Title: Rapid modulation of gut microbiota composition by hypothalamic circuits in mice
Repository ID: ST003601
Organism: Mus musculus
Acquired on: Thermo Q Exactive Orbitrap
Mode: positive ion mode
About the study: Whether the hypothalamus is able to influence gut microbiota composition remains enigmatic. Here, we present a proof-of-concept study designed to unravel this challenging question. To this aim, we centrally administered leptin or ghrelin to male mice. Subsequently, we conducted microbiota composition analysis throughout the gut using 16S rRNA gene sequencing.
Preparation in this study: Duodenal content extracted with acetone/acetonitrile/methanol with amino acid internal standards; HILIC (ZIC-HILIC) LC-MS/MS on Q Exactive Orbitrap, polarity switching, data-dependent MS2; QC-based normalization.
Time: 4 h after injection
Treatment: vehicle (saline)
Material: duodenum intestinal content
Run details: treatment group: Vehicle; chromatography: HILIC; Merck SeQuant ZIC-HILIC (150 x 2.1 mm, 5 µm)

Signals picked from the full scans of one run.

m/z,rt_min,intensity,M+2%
147.113,12.05,6.9e4,-
68.050,12.05,6.1e4,-
126.066,12.05,5.7e4,-
759.570,12.05,5.6e4,-
97.063,12.05,5.1e4,-
109.072,12.05,4.9e4,-
432.280,12.05,4.2e4,-
126.128,12.05,4.0e4,-
256.175,12.05,3.9e4,-
115.050,12.05,3.7e4,-
185.128,12.05,3.5e4,-
62.060,12.10,1.3e6,-
250.059,12.10,3.6e5,-
367.143,12.10,2.9e5,-
173.021,12.10,2.9e5,-
150.076,12.10,1.6e5,-
216.985,12.10,1.3e5,-
598.318,12.10,1.0e5,-
347.192,12.10,9.2e4,-
118.082,12.10,6.6e4,-
238.099,12.10,5.3e4,-
135.092,12.10,4.1e4,-
68.045,12.10,3.6e4,-
170.117,12.10,3.5e4,-
88.076,12.16,6.6e5,-
114.062,12.16,6.2e5,-
512.258,12.16,5.5e5,-
139.055,12.16,4.0e5,-
178.009,12.16,2.5e5,-
248.124,12.16,1.7e5,-
81.042,12.16,1.3e5,-
135.048,12.16,1.3e5,-
166.079,12.16,1.2e5,-
165.077,12.16,1.1e5,-
126.022,12.16,1.1e5,-
139.086,12.16,9.9e4,-
173.092,12.16,8.9e4,-
434.224,12.16,8.5e4,-
75.076,12.16,7.1e4,-
192.102,12.16,6.8e4,-
166.093,12.16,6.5e4,-
344.227,12.16,6.4e4,-
143.081,12.16,6.3e4,-
215.139,12.16,6.0e4,-
168.092,12.16,5.9e4,-
124.076,12.16,5.7e4,-
131.049,12.16,5.5e4,-
142.086,12.16,4.7e4,-
172.133,12.16,4.1e4,-
204.123,12.16,3.9e4,-
160.133,12.16,3.7e4,-
124.087,12.16,3.4e4,-
124.100,12.21,1.1e6,-
284.649,12.21,1.0e6,-
221.113,12.21,6.9e5,-
590.273,12.21,4.8e5,-
244.094,12.21,4.5e5,-
349.171,12.21,3.3e5,-
81.047,12.21,3.0e5,-
758.569,12.21,1.1e5,-
148.043,12.21,7.6e4,-
75.055,12.21,7.1e4,-
123.092,12.21,4.8e4,-
420.209,12.26,2.8e5,-
326.134,12.26,6.2e4,-
96.057,12.26,6.0e4,-
627.346,12.32,7.7e4,-
204.098,12.37,6.8e5,-
249.108,12.37,2.3e5,-
349.054,12.37,7.5e4,-
201.123,12.37,3.8e4,-
74.060,12.48,1.4e6,-
605.365,12.48,8.4e5,-
107.967,12.48,1.8e5,-
303.186,12.48,9.5e4,-
107.049,12.48,4.2e4,-
100.076,12.53,1.4e6,-
141.113,12.53,1.1e6,-
144.982,12.53,8.4e5,-
114.062,12.53,5.7e5,-
640.439,12.53,5.2e5,-
569.326,12.53,3.2e5,-
276.158,12.53,2.6e5,-
500.355,12.53,2.4e5,-
114.033,12.53,2.1e5,-
555.361,12.53,2.1e5,-
333.140,12.53,1.8e5,-
247.165,12.53,1.8e5,-
425.250,12.53,1.4e5,-
430.302,12.53,1.3e5,-
435.271,12.53,1.3e5,-
179.104,12.53,1.2e5,-
166.093,12.53,8.7e4,-
306.129,12.53,8.6e4,-
125.107,12.53,7.6e4,-
372.310,12.53,7.4e4,-
405.252,12.53,6.7e4,-
225.098,12.53,5.9e4,-
154.086,12.53,4.7e4,-
214.253,12.53,4.3e4,-
109.076,12.53,4.1e4,-
112.076,12.53,4.1e4,-
401.287,12.59,6.9e5,-
594.324,12.59,3.3e5,-
113.071,12.59,3.0e5,-
529.370,12.59,2.3e5,-
204.087,12.59,1.4e5,-
205.082,12.59,1.2e5,-
84.066,12.59,7.5e4,-
89.071,12.59,6.5e4,-
78.046,12.59,5.0e4,-
353.324,12.59,4.5e4,-
196.097,12.59,4.4e4,-
183.989,12.59,4.1e4,-
144.138,12.59,4.0e4,-
145.108,12.59,3.9e4,-
182.154,12.59,3.6e4,-
554.329,12.64,3.6e5,-
172.072,12.64,4.7e4,-
571.283,12.69,4.7e5,-
119.083,12.69,3.4e4,-
198.053,12.75,1.1e6,-
141.113,12.75,9.5e5,-
242.115,12.75,8.7e5,-
248.124,12.75,5.8e5,-
129.102,12.75,5.7e5,-
498.340,12.75,5.4e5,-
249.673,12.75,2.7e5,-
173.021,12.75,2.0e5,-
122.081,12.75,1.5e5,-
81.047,12.75,1.4e5,-
115.072,12.75,9.4e4,-
354.213,12.75,8.8e4,-
146.092,12.75,8.3e4,-
180.102,12.75,8.2e4,-
786.598,12.75,5.4e4,-
376.320,12.75,5.1e4,-
124.043,12.75,4.7e4,-
86.024,12.75,4.1e4,-
408.310,12.75,4.1e4,-
138.066,12.75,3.9e4,-
100.076,12.80,1.6e6,-
234.108,12.80,9.5e5,-
227.144,12.80,9.3e5,-
113.107,12.80,3.2e5,-
475.264,12.80,2.5e5,-
260.027,12.80,2.2e5,-
278.134,12.80,1.8e5,-
598.368,12.80,1.4e5,-
517.821,12.80,1.4e5,-
569.377,12.80,1.3e5,-
374.706,12.80,1.3e5,-
382.244,12.80,1.2e5,-
470.333,12.80,1.1e5,-
407.265,12.80,1.1e5,-
451.266,12.80,1.0e5,-
114.056,12.80,9.3e4,-
212.149,12.80,7.1e4,-
748.405,12.80,7.0e4,-
533.325,12.80,6.3e4,-
782.567,12.80,5.9e4,-
85.061,12.80,4.5e4,-
496.287,12.80,3.9e4,-
86.096,12.86,4.0e5,-
441.282,12.86,2.9e5,-
148.097,12.86,2.8e5,-
595.356,12.86,2.0e5,-
100.039,12.86,5.6e4,-
121.065,12.91,4.3e5,-
207.097,12.96,9.0e5,-
177.087,12.96,8.2e5,-
429.737,12.96,2.2e5,-
81.042,12.96,8.8e4,-
561.340,12.96,6.0e4,-
116.082,12.96,3.3e4,-
74.060,13.02,1.5e6,-
218.113,13.02,8.6e5,-
242.115,13.02,5.0e5,-
240.095,13.02,3.5e5,-
474.328,13.02,3.1e5,-
700.460,13.02,1.9e5,-
858.467,13.02,1.2e5,-
252.144,13.02,1.1e5,-
132.098,13.02,8.4e4,-
621.313,13.02,5.2e4,-
241.129,13.02,4.7e4,-
335.156,13.02,4.4e4,-
223.988,13.02,3.9e4,-
169.097,13.07,1.6e6,-
137.046,13.07,1.1e6,-
79.990,13.07,8.9e5,-
133.061,13.07,6.7e5,-
439.266,13.07,5.3e5,-
655.368,13.07,2.1e5,-
602.272,13.07,1.2e5,-
136.097,13.07,9.4e4,-
148.993,13.07,9.2e4,-
421.255,13.07,8.6e4,-
151.086,13.07,7.7e4,-
228.196,13.07,5.8e4,-
209.946,13.07,5.3e4,-
352.295,13.07,5.1e4,-
142.061,13.07,4.6e4,-
154.990,13.07,3.6e4,-
132.003,13.07,3.5e4,-
227.125,13.12,1.4e6,-
141.113,13.12,9.9e5,-
152.071,13.12,3.1e5,-
470.308,13.12,2.9e5,-
388.197,13.12,2.1e5,-
319.161,13.12,1.7e5,-
235.092,13.12,1.5e5,-
114.091,13.12,1.5e5,-
306.279,13.12,1.2e5,-
368.229,13.12,9.6e4,-
146.117,13.12,7.9e4,-
274.165,13.12,7.1e4,-
114.079,13.12,6.7e4,-
158.964,13.12,6.7e4,-
415.193,13.12,6.0e4,-
310.310,13.12,6.0e4,-
180.990,13.12,4.7e4,-
330.279,13.12,4.5e4,-
349.073,13.12,4.0e4,-
114.085,13.12,4.0e4,-
99.042,13.12,3.8e4,-
100.076,13.18,1.5e6,-
114.062,13.18,6.9e5,-
204.098,13.18,4.7e5,-
114.072,13.18,2.9e5,-
469.277,13.18,2.9e5,-
114.098,13.18,2.5e5,-
319.124,13.18,1.5e5,-
387.271,13.18,1.5e5,-
266.159,13.18,1.4e5,-
547.324,13.18,1.4e5,-
142.948,13.18,1.2e5,-
419.243,13.18,1.2e5,-
376.295,13.18,6.9e4,-
141.958,13.18,5.4e4,-
432.280,13.18,4.0e4,-
373.281,13.23,7.9e5,-
401.287,13.23,6.6e5,-
248.124,13.23,6.4e5,-
430.302,13.23,2.0e5,-
107.967,13.23,1.6e5,-
187.144,13.23,1.1e5,-
167.013,13.23,5.9e4,-
444.317,13.23,5.7e4,-
325.132,13.23,3.6e4,-
190.082,13.28,4.2e5,-
484.324,13.28,2.1e5,-
601.335,13.28,8.8e4,-
133.099,13.28,5.0e4,-
89.079,13.28,3.5e4,-
540.314,13.34,1.0e6,-
106.050,13.34,6.8e5,-
375.223,13.34,1.3e5,-
114.054,13.34,7.3e4,-
78.046,13.34,7.1e4,-
156.077,13.34,6.7e4,-
93.065,13.34,6.2e4,-
152.082,13.34,4.6e4,-
165.055,13.34,3.7e4,-
67.042,13.39,5.6e5,-
86.071,13.39,5.4e5,-
276.661,13.39,3.7e5,-
552.314,13.39,3.1e5,-
83.040,13.39,2.8e5,-
271.176,13.39,2.1e5,-
221.018,13.39,1.5e5,-
104.071,13.44,1.8e6,-
62.060,13.44,1.4e6,-
258.221,13.44,1.4e6,-
104.107,13.44,1.4e6,-
84.057,13.44,7.4e5,-
541.346,13.44,2.4e5,-
231.170,13.44,2.4e5,-
166.062,13.44,1.9e5,-
114.128,13.44,1.6e5,-
298.064,13.44,1.5e5,-
305.145,13.44,1.1e5,-
358.034,13.44,1.1e5,-
92.002,13.44,1.1e5,-
173.129,13.44,9.8e4,-
115.072,13.44,9.0e4,-
175.110,13.44,8.4e4,-
168.093,13.44,6.1e4,-
183.084,13.44,5.4e4,-
64.526,13.50,1.8e6,-
794.298,13.50,1.0e6,-
371.169,13.50,6.5e5,-
71.072,13.50,4.0e5,-
553.168,13.50,3.6e5,-
83.080,13.50,2.3e5,-
64.777,13.50,2.1e5,-
542.172,13.50,2.1e5,-
166.026,13.50,1.7e5,-
155.093,13.50,9.1e4,-
114.047,13.50,6.3e4,-
81.064,13.50,5.8e4,-
591.350,13.55,7.5e5,-
131.081,13.55,6.8e5,-
296.178,13.55,4.6e5,-
308.090,13.55,4.5e5,-
117.066,13.55,3.9e5,-
382.226,13.55,3.9e5,-
514.244,13.55,1.7e5,-
442.302,13.55,1.6e5,-
92.037,13.55,7.4e4,-
116.067,13.55,7.1e4,-
192.108,13.55,5.6e4,-
146.060,13.55,4.5e4,-
103.955,13.55,4.0e4,-
163.071,13.60,6.4e5,-
138.102,13.60,3.7e5,-
515.355,13.60,2.5e5,-
110.020,13.60,1.4e5,-
226.012,13.60,5.2e4,-
155.081,13.60,4.8e4,-
132.077,13.65,1.6e6,-
387.271,13.65,1.4e6,-
368.229,13.65,5.1e5,-
545.329,13.65,2.5e5,-
84.066,13.65,5.5e4,-
330.279,13.65,3.6e4,-
269.160,13.71,1.3e6,-
456.318,13.71,5.2e5,-
275.135,13.71,3.7e5,-
138.058,13.71,1.5e5,-
608.089,13.71,1.4e5,-
625.115,13.71,1.2e5,-
555.361,13.71,8.7e4,-
556.308,13.71,5.8e4,-
104.071,13.76,1.1e6,-
114.062,13.76,6.5e5,-
513.340,13.76,6.7e4,-
182.092,13.76,4.6e4,-
95.024,13.76,3.8e4,-
261.119,13.81,3.5e5,-
868.443,13.81,2.8e5,-
219.129,13.81,2.6e5,-
283.101,13.81,1.1e5,-
416.286,13.81,7.7e4,-
98.060,13.81,6.3e4,-
324.059,13.81,5.9e4,-
372.223,13.81,4.5e4,-
786.599,13.81,4.0e4,-
137.051,13.81,3.9e4,-
374.182,13.87,1.1e6,-
114.034,13.87,2.5e5,-
291.130,13.87,1.6e5,-
204.087,13.87,1.5e5,-
451.266,13.87,1.4e5,-
459.232,13.87,1.1e5,-
474.292,13.87,9.3e4,-
430.302,13.87,8.4e4,-
602.819,13.87,7.7e4,-
142.948,13.87,6.2e4,-
419.240,13.87,4.8e4,-
107.060,13.87,4.4e4,-
158.154,13.87,4.2e4,-
726.376,13.87,3.6e4,-
234.108,13.92,4.8e5,-
190.082,13.92,2.5e5,-
81.042,13.92,1.2e5,-
138.066,13.92,4.4e4,-
138.055,13.92,3.8e4,-
193.082,13.98,1.1e6,-
345.249,13.98,4.2e5,-
294.129,13.98,2.2e5,-
90.078,13.98,5.9e4,-
95.057,13.98,4.6e4,-
455.260,13.98,4.6e4,-
87.055,13.98,4.6e4,-
109.072,13.98,4.0e4,-
303.145,14.03,2.8e5,-
340.198,14.03,2.5e5,-
302.218,14.03,2.1e5,-
245.186,14.03,1.9e5,-
411.235,14.03,1.3e5,-
142.026,14.03,1.2e5,-
148.993,14.03,8.5e4,-
359.240,14.03,8.0e4,-
204.134,14.03,4.3e4,-
142.061,14.03,3.5e4,-
175.954,14.03,3.4e4,-
308.295,14.03,3.4e4,-
359.265,14.08,1.6e6,-
94.062,14.08,1.4e6,-
123.055,14.08,1.2e6,-
79.990,14.08,8.1e5,-
121.065,14.08,6.7e5,-
131.081,14.08,5.7e5,-
150.076,14.08,5.6e5,-
67.042,14.08,5.2e5,-
138.116,14.08,4.2e5,-
360.166,14.08,4.1e5,-
117.066,14.08,2.9e5,-
247.103,14.08,2.9e5,-
